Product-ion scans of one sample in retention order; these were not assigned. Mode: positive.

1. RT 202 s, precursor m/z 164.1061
* 94.065: 22
* 99.043: 6
* 122.058: 7
* 164.106: 100

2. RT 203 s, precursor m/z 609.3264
* 331.170: 11
* 343.161: 15
* 344.172: 18
* 359.158: 18
* 410.305: 35
* 466.233: 51
* 467.238: 39
* 468.251: 20
* 499.384: 14
* 516.419: 47
* 534.427: 100
* 591.315: 32
* 592.321: 24
* 609.329: 48

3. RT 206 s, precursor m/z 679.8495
* 86.095: 21
* 159.093: 20
* 182.084: 17
* 362.202: 23
* 499.240: 19
* 536.453: 20
* 569.712: 19
* 580.782: 24
* 581.285: 22
* 669.359: 21
* 676.381: 19
* 677.354: 39
* 677.852: 20
* 679.851: 100

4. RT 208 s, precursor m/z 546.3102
* 138.020: 21
* 156.032: 100
* 158.029: 8
* 337.253: 12
* 355.259: 6
* 492.282: 25
* 493.287: 8
* 510.288: 92
* 511.292: 20
* 526.988: 6
* 528.292: 12
* 529.301: 7
* 543.293: 5
* 543.323: 6

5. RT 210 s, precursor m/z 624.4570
* 269.937: 3
* 310.178: 4
* 418.233: 3
* 430.336: 3
* 448.341: 23
* 449.344: 4
* 584.255: 5
* 606.462: 4
* 607.427: 4
* 622.029: 47
* 622.303: 4
* 622.338: 4
* 622.472: 5
* 624.456: 100

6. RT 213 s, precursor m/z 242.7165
* 76.893: 47
* 105.071: 39
* 112.078: 49
* 131.075: 39
* 152.123: 84
* 161.131: 100
* 164.132: 37
* 179.140: 41
* 202.181: 39
* 214.151: 47
* 232.087: 49
* 234.196: 73
* 236.171: 41
* 241.098: 75

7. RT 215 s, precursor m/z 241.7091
* 95.084: 39
* 109.104: 26
* 119.088: 35
* 126.023: 70
* 145.100: 31
* 156.092: 25
* 170.142: 28
* 171.119: 34
* 173.135: 37
* 185.135: 52
* 198.155: 28
* 209.135: 30
* 233.175: 31
* 233.197: 100

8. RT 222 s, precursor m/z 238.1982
* 83.084: 6
* 86.095: 13
* 109.098: 8
* 135.120: 6
* 159.115: 12
* 160.138: 10
* 167.144: 8
* 174.159: 7
* 186.154: 7
* 215.189: 7
* 220.187: 100
* 221.191: 8
* 229.195: 85
* 238.201: 29

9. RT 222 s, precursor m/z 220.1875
* 86.095: 20
* 105.069: 10
* 108.090: 12
* 119.088: 8
* 129.070: 10
* 131.082: 8
* 140.135: 11
* 159.115: 11
* 172.123: 8
* 183.119: 11
* 192.155: 10
* 197.938: 10
* 199.148: 10
* 220.186: 100

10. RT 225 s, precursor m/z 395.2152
* 97.026: 14
* 119.080: 16
* 136.062: 100
* 147.117: 15
* 250.092: 65
* 298.093: 31
* 300.672: 13
* 337.253: 14
* 363.663: 14
* 368.251: 14
* 369.201: 16
* 375.171: 20
* 393.216: 18
* 395.216: 16

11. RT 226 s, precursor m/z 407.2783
* 147.115: 32
* 159.113: 33
* 199.150: 26
* 280.100: 24
* 283.237: 26
* 286.167: 27
* 353.242: 40
* 371.254: 35
* 379.705: 24
* 380.212: 26
* 389.269: 100
* 390.280: 30
* 405.191: 24
* 407.275: 67

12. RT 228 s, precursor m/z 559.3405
* 227.140: 3
* 408.328: 9
* 425.352: 17
* 426.359: 6
* 443.362: 19
* 444.358: 7
* 461.373: 100
* 462.374: 34
* 463.354: 4
* 463.379: 4
* 479.384: 25
* 480.386: 6
* 557.396: 48
* 559.335: 6

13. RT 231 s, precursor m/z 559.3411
* 337.249: 8
* 408.324: 5
* 425.349: 15
* 432.346: 5
* 443.362: 17
* 444.363: 11
* 461.373: 100
* 462.377: 33
* 479.381: 13
* 480.388: 8
* 541.222: 5
* 557.286: 5
* 557.396: 70
* 559.348: 10

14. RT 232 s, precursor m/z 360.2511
* 130.086: 6
* 157.093: 8
* 206.136: 12
* 221.162: 6
* 278.180: 8
* 280.200: 8
* 284.197: 7
* 312.674: 6
* 324.653: 6
* 329.216: 33
* 333.236: 100
* 333.736: 22
* 334.237: 22
* 342.245: 12

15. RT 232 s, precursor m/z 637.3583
* 225.153: 15
* 343.161: 27
* 344.168: 33
* 466.233: 80
* 467.238: 58
* 468.245: 68
* 526.434: 15
* 536.227: 32
* 591.318: 78
* 592.322: 50
* 634.365: 20
* 634.453: 20
* 635.441: 17
* 637.363: 100

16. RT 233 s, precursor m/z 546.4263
* 156.075: 2
* 175.145: 2
* 271.203: 3
* 337.262: 3
* 428.316: 2
* 446.320: 3
* 448.336: 9
* 475.391: 4
* 543.269: 3
* 543.356: 6
* 544.299: 6
* 544.352: 2
* 544.397: 3
* 546.429: 100

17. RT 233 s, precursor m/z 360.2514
* 145.098: 5
* 147.116: 4
* 206.136: 5
* 211.145: 9
* 260.176: 5
* 266.184: 4
* 278.173: 5
* 279.194: 5
* 292.188: 7
* 329.219: 15
* 333.235: 100
* 333.738: 37
* 334.241: 9
* 342.241: 6

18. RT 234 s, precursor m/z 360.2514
* 145.102: 8
* 278.176: 6
* 279.187: 6
* 295.674: 7
* 315.129: 6
* 319.148: 5
* 329.217: 23
* 330.226: 6
* 333.235: 100
* 333.740: 26
* 342.242: 15
* 352.259: 5
* 352.763: 7
* 358.198: 5

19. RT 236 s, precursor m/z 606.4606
* 114.066: 13
* 199.148: 2
* 457.379: 6
* 458.383: 2
* 475.390: 2
* 476.379: 2
* 493.396: 16
* 494.398: 6
* 564.429: 1
* 570.397: 2
* 588.461: 2
* 603.441: 3
* 604.437: 5
* 606.459: 100

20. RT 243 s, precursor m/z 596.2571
* 126.023: 18
* 319.241: 24
* 335.245: 18
* 337.250: 53
* 462.269: 100
* 463.273: 25
* 478.260: 23
* 480.277: 75
* 481.279: 20
* 498.292: 43
* 540.363: 17
* 593.325: 21
* 593.391: 47
* 594.375: 25

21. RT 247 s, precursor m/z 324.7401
* 105.068: 15
* 107.048: 16
* 119.086: 18
* 149.130: 15
* 159.118: 34
* 206.117: 100
* 207.121: 19
* 213.134: 20
* 227.168: 20
* 235.118: 15
* 291.217: 18
* 308.215: 21
* 315.737: 47
* 324.742: 77

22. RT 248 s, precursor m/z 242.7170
* 84.082: 100
* 107.046: 28
* 131.091: 24
* 133.104: 44
* 157.100: 43
* 161.127: 27
* 170.104: 28
* 186.154: 36
* 188.133: 28
* 198.136: 31
* 199.147: 26
* 202.175: 33
* 211.170: 74
* 239.176: 42

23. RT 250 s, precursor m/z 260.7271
* 83.083: 43
* 119.097: 42
* 140.836: 42
* 145.101: 69
* 169.097: 40
* 199.122: 52
* 200.201: 60
* 217.080: 53
* 243.088: 48
* 243.215: 75
* 243.295: 62
* 244.222: 48
* 251.724: 100
* 259.107: 48

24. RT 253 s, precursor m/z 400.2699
* 111.083: 6
* 119.083: 7
* 121.062: 6
* 129.100: 8
* 144.103: 15
* 171.145: 5
* 175.106: 6
* 185.134: 5
* 221.152: 15
* 296.205: 7
* 307.687: 5
* 324.200: 6
* 351.726: 5
* 400.268: 100

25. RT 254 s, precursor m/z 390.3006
* 131.083: 22
* 145.105: 17
* 159.109: 24
* 171.116: 29
* 199.149: 31
* 331.224: 18
* 337.252: 29
* 353.251: 52
* 354.278: 42
* 355.261: 19
* 371.256: 68
* 372.288: 100
* 373.302: 24
* 390.302: 60

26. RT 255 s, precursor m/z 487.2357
* 173.129: 3
* 185.130: 4
* 197.130: 4
* 199.145: 3
* 243.173: 3
* 335.236: 4
* 353.247: 28
* 354.253: 8
* 371.187: 4
* 371.257: 100
* 372.260: 21
* 373.266: 4
* 389.268: 16
* 412.318: 3

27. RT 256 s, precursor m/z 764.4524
* 206.115: 42
* 207.122: 5
* 277.191: 6
* 631.463: 5
* 648.477: 14
* 649.489: 4
* 666.484: 58
* 667.490: 27
* 668.490: 11
* 684.494: 100
* 685.499: 30
* 686.503: 13
* 761.399: 5
* 764.460: 17

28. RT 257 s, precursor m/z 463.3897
* 131.083: 9
* 149.138: 8
* 187.145: 9
* 225.167: 12
* 410.332: 17
* 427.363: 34
* 428.359: 22
* 430.318: 8
* 430.341: 10
* 445.376: 100
* 446.383: 36
* 461.291: 9
* 461.373: 16
* 463.386: 80

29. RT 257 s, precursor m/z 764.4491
* 206.117: 33
* 465.381: 14
* 492.893: 16
* 519.424: 15
* 520.416: 11
* 630.466: 10
* 648.479: 10
* 649.479: 11
* 666.482: 65
* 667.489: 28
* 684.492: 100
* 685.497: 41
* 686.507: 10
* 764.449: 28

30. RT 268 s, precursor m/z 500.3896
* 430.337: 28
* 455.363: 40
* 462.271: 25
* 464.365: 68
* 464.865: 40
* 473.373: 37
* 480.276: 34
* 481.379: 46
* 482.376: 54
* 482.883: 27
* 491.392: 37
* 491.877: 26
* 498.284: 25
* 500.394: 100

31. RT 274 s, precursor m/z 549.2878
* 119.085: 30
* 161.134: 55
* 203.181: 32
* 231.135: 31
* 313.147: 30
* 428.848: 49
* 451.316: 29
* 452.327: 29
* 453.332: 52
* 469.329: 60
* 531.280: 53
* 546.431: 59
* 547.388: 45
* 549.294: 100

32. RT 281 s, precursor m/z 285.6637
* 134.102: 19
* 142.162: 16
* 196.093: 22
* 215.119: 29
* 224.124: 100
* 233.130: 29
* 242.136: 50
* 251.139: 15
* 260.149: 78
* 261.149: 17
* 263.148: 36
* 272.154: 43
* 274.162: 18
* 276.114: 17

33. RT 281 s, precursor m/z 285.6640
* 81.069: 15
* 96.089: 15
* 203.060: 15
* 213.158: 23
* 215.121: 38
* 224.125: 100
* 233.127: 40
* 242.135: 38
* 245.143: 16
* 251.144: 60
* 254.146: 29
* 260.153: 33
* 263.150: 19
* 272.152: 52

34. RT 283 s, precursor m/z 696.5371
* 394.313: 9
* 412.317: 10
* 430.327: 8
* 447.368: 37
* 447.870: 32
* 448.367: 11
* 456.370: 66
* 456.877: 31
* 457.376: 11
* 465.381: 23
* 483.387: 14
* 492.394: 100
* 492.893: 66
* 493.392: 22

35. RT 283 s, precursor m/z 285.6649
* 128.058: 22
* 133.103: 40
* 201.167: 26
* 203.106: 47
* 211.069: 24
* 212.111: 29
* 215.119: 59
* 217.126: 22
* 224.124: 48
* 233.131: 71
* 235.038: 26
* 242.130: 72
* 269.112: 28
* 272.154: 100

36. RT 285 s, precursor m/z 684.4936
* 159.118: 4
* 206.119: 33
* 295.239: 3
* 341.242: 3
* 424.178: 3
* 448.373: 5
* 458.374: 3
* 484.395: 6
* 605.237: 5
* 648.474: 5
* 659.279: 4
* 666.477: 5
* 667.488: 7
* 684.493: 100

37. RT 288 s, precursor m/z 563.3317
* 145.102: 36
* 149.095: 39
* 209.133: 28
* 211.147: 42
* 337.249: 96
* 449.303: 31
* 509.303: 100
* 510.301: 45
* 519.275: 41
* 527.310: 73
* 528.314: 45
* 544.447: 80
* 561.352: 48
* 561.422: 31

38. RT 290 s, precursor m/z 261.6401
* 145.103: 8
* 193.034: 9
* 193.104: 8
* 200.116: 8
* 201.044: 8
* 217.083: 9
* 223.117: 26
* 232.121: 64
* 235.091: 8
* 241.126: 100
* 243.109: 10
* 250.130: 29
* 252.857: 7
* 259.139: 18

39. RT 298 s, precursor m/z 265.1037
* 95.089: 10
* 170.078: 11
* 171.099: 11
* 180.101: 9
* 210.060: 9
* 215.117: 18
* 224.119: 43
* 225.124: 9
* 228.146: 9
* 229.128: 10
* 232.119: 12
* 242.136: 18
* 243.047: 9
* 265.104: 100

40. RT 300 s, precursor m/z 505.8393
* 446.815: 22
* 447.318: 15
* 447.820: 7
* 455.821: 21
* 464.826: 33
* 465.329: 21
* 473.831: 28
* 474.335: 20
* 482.834: 9
* 483.338: 11
* 491.838: 8
* 503.423: 12
* 504.320: 8
* 505.841: 100

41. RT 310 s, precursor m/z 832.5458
* 206.118: 84
* 277.190: 59
* 278.194: 17
* 442.275: 12
* 648.474: 24
* 649.477: 13
* 666.485: 28
* 667.484: 14
* 684.499: 12
* 796.535: 27
* 797.527: 11
* 814.526: 15
* 815.543: 15
* 832.546: 100

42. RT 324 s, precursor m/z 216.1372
* 119.015: 5
* 134.060: 3
* 135.117: 5
* 159.059: 4
* 159.100: 5
* 160.108: 5
* 170.089: 4
* 172.076: 5
* 173.083: 4
* 186.098: 3
* 187.100: 3
* 188.108: 4
* 189.150: 6
* 216.137: 100

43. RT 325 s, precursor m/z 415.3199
* 133.098: 20
* 145.107: 23
* 157.097: 35
* 187.154: 21
* 206.119: 25
* 229.188: 25
* 357.196: 18
* 357.277: 100
* 379.308: 48
* 389.761: 17
* 395.292: 83
* 413.225: 23
* 413.299: 52
* 415.323: 78

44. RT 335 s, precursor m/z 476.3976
* 161.131: 34
* 227.179: 36
* 381.303: 30
* 390.307: 27
* 398.345: 32
* 399.313: 52
* 449.390: 73
* 449.884: 75
* 458.388: 100
* 458.889: 94
* 459.330: 27
* 459.382: 37
* 474.363: 44
* 474.865: 42

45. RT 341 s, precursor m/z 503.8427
* 119.089: 12
* 130.085: 18
* 133.101: 15
* 202.121: 13
* 394.312: 13
* 401.824: 12
* 409.832: 100
* 410.335: 62
* 418.835: 78
* 419.339: 51
* 427.844: 78
* 428.343: 63
* 436.850: 32
* 486.325: 13

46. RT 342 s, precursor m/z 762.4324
* 121.105: 20
* 141.021: 20
* 161.128: 17
* 162.025: 19
* 175.149: 18
* 189.162: 29
* 203.184: 25
* 219.178: 22
* 247.204: 18
* 308.090: 35
* 409.356: 40
* 423.373: 24
* 441.376: 26
* 762.437: 100

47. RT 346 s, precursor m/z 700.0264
* 288.289: 69
* 394.307: 29
* 409.831: 100
* 410.336: 50
* 410.835: 23
* 418.835: 84
* 419.341: 52
* 427.840: 88
* 428.344: 35
* 436.849: 46
* 437.344: 22
* 454.863: 38
* 463.865: 42
* 464.365: 41

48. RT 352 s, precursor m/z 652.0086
* 175.145: 24
* 410.840: 54
* 411.343: 49
* 419.845: 96
* 420.349: 49
* 420.851: 37
* 428.848: 93
* 429.348: 48
* 429.855: 39
* 446.862: 53
* 447.363: 26
* 455.869: 100
* 456.370: 39
* 456.867: 21

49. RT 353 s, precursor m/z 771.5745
* 175.146: 4
* 283.241: 6
* 307.244: 4
* 325.247: 10
* 343.263: 100
* 344.269: 20
* 357.276: 18
* 361.272: 29
* 375.288: 8
* 379.283: 10
* 380.288: 4
* 391.278: 5
* 753.564: 5
* 771.572: 7

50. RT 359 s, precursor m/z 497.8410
* 438.834: 8
* 439.318: 8
* 447.821: 9
* 448.329: 12
* 456.831: 14
* 457.324: 9
* 465.836: 18
* 466.334: 25
* 466.832: 7
* 474.834: 17
* 482.852: 7
* 483.832: 12
* 484.341: 8
* 497.844: 100

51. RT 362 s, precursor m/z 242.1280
* 77.038: 6
* 99.079: 5
* 105.042: 21
* 108.068: 6
* 124.062: 4
* 129.066: 5
* 138.090: 4
* 139.086: 13
* 172.115: 8
* 189.019: 4
* 209.148: 5
* 211.102: 5
* 226.253: 7
* 242.127: 100

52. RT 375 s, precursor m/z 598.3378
* 162.054: 67
* 163.058: 7
* 171.117: 7
* 190.048: 43
* 208.061: 100
* 209.131: 7
* 227.178: 8
* 355.265: 37
* 356.260: 9
* 462.291: 11
* 464.267: 7
* 575.329: 18
* 576.307: 7
* 593.342: 9

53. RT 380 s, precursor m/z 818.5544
* 206.117: 7
* 216.062: 4
* 254.247: 2
* 277.186: 3
* 285.241: 43
* 286.246: 8
* 365.209: 4
* 408.257: 6
* 409.250: 3
* 426.262: 100
* 427.264: 25
* 428.262: 3
* 816.540: 3
* 818.555: 4

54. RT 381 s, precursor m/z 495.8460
* 135.121: 18
* 165.089: 44
* 215.178: 17
* 357.290: 18
* 410.841: 75
* 411.340: 77
* 419.847: 100
* 420.352: 59
* 428.845: 45
* 429.346: 39
* 441.340: 30
* 459.347: 34
* 468.304: 20
* 477.306: 24

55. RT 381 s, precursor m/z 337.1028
* 124.001: 5
* 133.093: 5
* 160.929: 7
* 233.160: 8
* 250.134: 5
* 257.163: 6
* 263.243: 7
* 303.667: 6
* 306.140: 7
* 307.203: 12
* 329.723: 5
* 335.181: 5
* 335.222: 27
* 337.105: 100

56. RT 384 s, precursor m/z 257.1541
* 81.072: 11
* 109.101: 15
* 137.054: 13
* 144.063: 12
* 171.084: 17
* 178.095: 22
* 184.095: 13
* 216.127: 15
* 225.133: 100
* 234.137: 91
* 237.142: 20
* 243.144: 18
* 246.149: 64
* 255.152: 18

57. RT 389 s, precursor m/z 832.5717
* 268.268: 2
* 299.256: 100
* 300.261: 19
* 301.272: 2
* 307.272: 2
* 392.132: 2
* 437.192: 85
* 437.295: 5
* 438.197: 24
* 439.196: 5
* 440.277: 65
* 441.280: 17
* 620.243: 3
* 828.467: 2

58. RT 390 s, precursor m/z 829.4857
* 241.063: 3
* 268.268: 3
* 299.257: 100
* 300.259: 12
* 322.147: 3
* 437.126: 3
* 437.193: 80
* 438.194: 19
* 439.190: 5
* 440.274: 50
* 440.355: 4
* 441.277: 7
* 483.220: 3
* 827.457: 3

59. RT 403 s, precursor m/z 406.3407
* 122.083: 5
* 149.135: 5
* 164.067: 4
* 209.036: 4
* 227.139: 6
* 286.196: 4
* 333.327: 29
* 334.325: 6
* 359.175: 4
* 360.302: 6
* 360.333: 11
* 362.359: 4
* 404.320: 9
* 406.341: 100

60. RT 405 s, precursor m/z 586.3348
* 98.985: 10
* 107.086: 7
* 145.055: 8
* 207.006: 8
* 243.024: 10
* 252.268: 22
* 286.072: 52
* 287.062: 7
* 494.283: 17
* 496.247: 7
* 561.304: 12
* 583.289: 9
* 584.339: 7
* 586.334: 100

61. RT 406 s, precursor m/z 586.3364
* 207.006: 18
* 252.266: 36
* 278.072: 11
* 286.065: 55
* 350.241: 15
* 457.362: 11
* 494.287: 50
* 495.286: 14
* 561.311: 26
* 562.321: 13
* 583.266: 19
* 583.398: 11
* 584.271: 11
* 586.334: 100

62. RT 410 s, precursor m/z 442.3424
* 155.010: 17
* 229.042: 9
* 261.208: 7
* 299.258: 7
* 388.310: 100
* 388.812: 48
* 389.313: 13
* 397.316: 55
* 397.816: 23
* 406.324: 22
* 406.822: 15
* 439.367: 20
* 440.281: 7
* 440.369: 12

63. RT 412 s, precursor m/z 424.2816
* 85.029: 9
* 198.052: 6
* 242.201: 7
* 252.267: 32
* 253.271: 13
* 270.280: 14
* 350.241: 6
* 382.305: 9
* 390.303: 10
* 400.314: 9
* 406.273: 7
* 422.268: 6
* 422.322: 25
* 424.281: 100

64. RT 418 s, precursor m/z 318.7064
* 97.991: 8
* 119.084: 6
* 161.133: 10
* 239.158: 8
* 248.162: 23
* 257.168: 15
* 266.173: 12
* 286.685: 12
* 295.696: 7
* 307.196: 100
* 307.700: 41
* 308.202: 10
* 316.203: 30
* 316.709: 8

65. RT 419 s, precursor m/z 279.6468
* 86.098: 33
* 95.083: 17
* 104.104: 14
* 105.086: 15
* 109.099: 18
* 112.992: 26
* 166.057: 15
* 167.045: 16
* 184.074: 100
* 198.964: 15
* 210.958: 19
* 216.981: 16
* 240.101: 25
* 241.102: 16

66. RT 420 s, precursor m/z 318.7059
* 97.989: 5
* 119.083: 5
* 165.088: 4
* 175.146: 5
* 239.154: 5
* 248.161: 16
* 257.165: 16
* 286.686: 10
* 295.689: 7
* 304.700: 9
* 307.198: 100
* 307.701: 31
* 308.203: 5
* 316.203: 17

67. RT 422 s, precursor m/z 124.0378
* 99.024: 16
* 124.037: 100

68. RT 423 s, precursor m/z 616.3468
* 140.069: 13
* 189.162: 9
* 207.006: 9
* 268.057: 13
* 286.069: 23
* 317.060: 14
* 424.195: 8
* 437.166: 8
* 437.208: 11
* 440.386: 8
* 585.332: 10
* 598.343: 9
* 614.443: 9
* 616.348: 100

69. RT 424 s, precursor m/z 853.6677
* 410.343: 12
* 427.366: 31
* 443.362: 14
* 461.376: 23
* 781.628: 24
* 782.627: 13
* 799.633: 32
* 800.638: 16
* 807.999: 25
* 817.640: 40
* 818.645: 17
* 835.654: 49
* 836.657: 29
* 853.664: 100

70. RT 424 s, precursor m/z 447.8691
* 109.103: 7
* 133.103: 9
* 149.135: 14
* 350.786: 8
* 357.296: 9
* 411.847: 100
* 412.350: 49
* 412.854: 18
* 420.853: 52
* 421.355: 24
* 429.854: 24
* 430.364: 8
* 445.314: 10
* 446.316: 20

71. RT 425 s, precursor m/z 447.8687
* 95.084: 14
* 133.098: 12
* 215.177: 12
* 396.331: 16
* 410.285: 11
* 411.848: 100
* 412.345: 41
* 412.851: 27
* 419.795: 10
* 420.851: 46
* 421.349: 14
* 429.866: 25
* 430.357: 13
* 446.316: 29

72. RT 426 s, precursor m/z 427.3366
* 147.117: 19
* 161.130: 37
* 175.112: 27
* 215.182: 23
* 274.217: 19
* 335.272: 19
* 382.282: 24
* 391.315: 100
* 391.818: 43
* 400.322: 59
* 400.823: 56
* 407.344: 23
* 410.340: 23
* 425.338: 27

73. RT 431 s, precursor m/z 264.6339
* 113.056: 27
* 117.066: 34
* 136.929: 94
* 142.987: 29
* 154.937: 88
* 172.953: 98
* 177.123: 21
* 204.196: 29
* 211.137: 28
* 221.152: 27
* 228.977: 100
* 255.839: 39
* 256.126: 52
* 258.215: 24

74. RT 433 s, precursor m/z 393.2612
* 95.086: 5
* 119.087: 5
* 136.936: 4
* 150.051: 5
* 172.952: 8
* 253.197: 5
* 290.920: 5
* 308.165: 5
* 334.328: 5
* 355.263: 9
* 368.755: 6
* 371.175: 5
* 373.261: 5
* 393.259: 100

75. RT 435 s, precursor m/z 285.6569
* 86.096: 52
* 113.062: 59
* 118.922: 47
* 167.034: 60
* 172.949: 66
* 217.991: 52
* 241.275: 48
* 249.070: 78
* 256.265: 50
* 258.038: 64
* 264.823: 57
* 267.286: 53
* 276.875: 78
* 277.161: 100

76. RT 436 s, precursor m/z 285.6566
* 97.058: 36
* 104.109: 36
* 112.993: 49
* 162.951: 59
* 184.073: 83
* 185.076: 37
* 198.967: 49
* 216.977: 75
* 226.018: 39
* 228.979: 69
* 238.242: 49
* 274.137: 45
* 276.953: 37
* 277.153: 100

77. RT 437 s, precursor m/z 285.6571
* 113.058: 26
* 118.918: 20
* 139.026: 21
* 167.041: 21
* 184.073: 86
* 190.959: 34
* 197.089: 22
* 222.084: 22
* 240.033: 42
* 262.034: 27
* 268.266: 28
* 268.299: 37
* 277.153: 100
* 277.346: 27

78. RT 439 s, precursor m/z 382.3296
* 81.071: 4
* 100.075: 4
* 142.087: 3
* 149.131: 3
* 232.938: 3
* 248.147: 3
* 264.270: 3
* 264.292: 3
* 282.270: 4
* 308.297: 3
* 364.322: 13
* 365.319: 3
* 380.331: 4
* 382.332: 100

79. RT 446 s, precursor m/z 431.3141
* 145.100: 16
* 157.101: 16
* 159.114: 22
* 253.195: 75
* 254.198: 20
* 255.211: 26
* 271.203: 100
* 272.207: 17
* 273.221: 33
* 397.309: 13
* 413.305: 26
* 415.323: 13
* 429.255: 12
* 431.311: 96

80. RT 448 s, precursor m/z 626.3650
* 98.984: 4
* 207.006: 10
* 243.025: 6
* 268.057: 4
* 286.068: 90
* 287.076: 10
* 292.297: 30
* 293.301: 14
* 310.308: 4
* 390.276: 5
* 534.319: 25
* 608.346: 5
* 623.036: 4
* 626.366: 100

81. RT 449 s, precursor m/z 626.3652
* 86.059: 5
* 207.005: 10
* 243.026: 7
* 268.057: 4
* 286.070: 84
* 287.073: 8
* 292.300: 44
* 293.301: 6
* 310.310: 4
* 390.276: 8
* 534.319: 18
* 535.322: 5
* 623.035: 4
* 626.365: 100

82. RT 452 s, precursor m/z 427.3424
* 121.102: 42
* 125.129: 33
* 135.113: 22
* 147.115: 25
* 149.137: 25
* 215.181: 24
* 327.254: 25
* 334.267: 29
* 382.313: 82
* 382.811: 95
* 391.310: 55
* 409.347: 30
* 425.269: 35
* 425.342: 100

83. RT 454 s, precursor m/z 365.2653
* 86.098: 2
* 126.021: 2
* 205.154: 1
* 218.199: 1
* 235.097: 1
* 249.800: 1
* 253.239: 1
* 307.151: 4
* 308.153: 1
* 330.169: 1
* 332.200: 1
* 363.214: 1
* 363.255: 3
* 365.265: 100

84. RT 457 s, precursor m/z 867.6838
* 337.249: 20
* 385.272: 17
* 439.367: 16
* 440.369: 15
* 441.383: 17
* 777.630: 30
* 778.645: 13
* 795.638: 32
* 796.643: 17
* 813.642: 60
* 831.665: 24
* 832.667: 17
* 850.688: 15
* 867.685: 100

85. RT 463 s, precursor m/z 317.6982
* 172.990: 39
* 173.050: 30
* 185.053: 25
* 211.133: 24
* 233.142: 29
* 239.158: 39
* 247.153: 73
* 274.859: 35
* 294.687: 34
* 303.683: 62
* 306.188: 100
* 306.697: 73
* 315.196: 94
* 315.691: 25

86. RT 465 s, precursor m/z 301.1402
* 97.062: 6
* 97.106: 7
* 111.041: 6
* 117.018: 7
* 161.139: 11
* 215.098: 7
* 229.133: 6
* 256.147: 7
* 263.228: 6
* 299.057: 6
* 299.197: 8
* 299.226: 7
* 299.358: 12
* 301.137: 100

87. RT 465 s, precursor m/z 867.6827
* 337.252: 22
* 439.369: 25
* 441.382: 25
* 442.386: 14
* 777.626: 20
* 778.638: 22
* 779.628: 14
* 795.642: 21
* 813.652: 30
* 814.658: 14
* 831.669: 17
* 832.665: 14
* 849.675: 20
* 867.683: 100

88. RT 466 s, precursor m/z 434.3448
* 135.115: 17
* 157.102: 15
* 159.116: 13
* 215.179: 17
* 255.211: 24
* 273.220: 27
* 389.320: 100
* 389.826: 31
* 390.322: 32
* 398.325: 51
* 398.822: 18
* 399.329: 28
* 400.331: 15
* 415.318: 19

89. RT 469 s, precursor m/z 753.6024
* 123.116: 4
* 135.116: 5
* 149.131: 11
* 163.149: 5
* 169.123: 6
* 177.164: 5
* 181.121: 6
* 237.181: 5
* 323.277: 4
* 341.282: 10
* 359.294: 100
* 360.298: 34
* 361.299: 6
* 736.598: 6

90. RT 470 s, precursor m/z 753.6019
* 236.171: 10
* 324.267: 10
* 341.288: 26
* 359.296: 100
* 360.298: 23
* 383.206: 33
* 384.199: 11
* 451.267: 10
* 474.717: 9
* 550.246: 15
* 556.545: 10
* 711.966: 9
* 751.473: 11
* 753.609: 15

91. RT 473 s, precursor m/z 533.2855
* 115.035: 6
* 176.991: 13
* 192.969: 6
* 195.003: 21
* 204.188: 4
* 269.038: 7
* 275.207: 4
* 319.097: 4
* 339.291: 6
* 459.259: 4
* 467.666: 4
* 492.292: 4
* 530.339: 8
* 533.285: 100

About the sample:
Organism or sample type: Mus musculus
Instrument: Bruker impact HD (Q-TOF)
Time: embryonic day 17.5
Material: feces
Data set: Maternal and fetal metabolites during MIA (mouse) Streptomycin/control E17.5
